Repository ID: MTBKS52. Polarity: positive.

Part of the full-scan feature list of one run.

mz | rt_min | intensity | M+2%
526.525 | 16.18 | 5.6e1 | -
595.590 | 16.18 | 5.5e1 | -
623.620 | 16.18 | 4.6e1 | -
652.643 | 16.18 | 4.4e1 | -
551.529 | 16.18 | 4.0e1 | -
146.981 | 16.18 | 3.9e1 | -
730.708 | 16.18 | 2.8e1 | -
619.438 | 16.18 | 2.4e1 | -
319.298 | 16.19 | 6.2e1 | -
664.666 | 16.19 | 5.5e1 | -
642.586 | 16.19 | 5.2e1 | -
338.333 | 16.19 | 5.0e1 | -
290.201 | 16.19 | 3.0e1 | -
667.666 | 16.19 | 1.8e1 | -
105.955 | 16.19 | 1.7e1 | -
644.603 | 16.20 | 6.2e1 | -
666.670 | 16.20 | 4.1e1 | -
603.550 | 16.20 | 3.5e1 | -
600.554 | 16.20 | 3.3e1 | -
694.671 | 16.20 | 3.2e1 | -
186.981 | 16.20 | 2.1e1 | -
533.488 | 16.20 | 1.9e1 | -
513.506 | 16.20 | 1.9e1 | -
630.584 | 16.21 | 6.6e1 | -
649.628 | 16.21 | 4.6e1 | -
572.519 | 16.21 | 3.9e1 | -
687.646 | 16.21 | 2.2e1 | -
565.540 | 16.22 | 5.8e1 | -
690.678 | 16.22 | 3.7e1 | -
651.646 | 16.22 | 3.5e1 | -
112.515 | 16.22 | 1.5e1 | -
638.650 | 16.23 | 4.9e1 | -
575.517 | 16.23 | 2.8e1 | -
100.009 | 16.23 | 1.0e1 | -
640.426 | 16.24 | 4.8e1 | -
630.421 | 16.24 | 4.8e1 | -
577.543 | 16.24 | 4.3e1 | -
629.400 | 16.24 | 4.2e1 | -
633.612 | 16.24 | 3.5e1 | -
619.427 | 16.24 | 2.5e1 | -
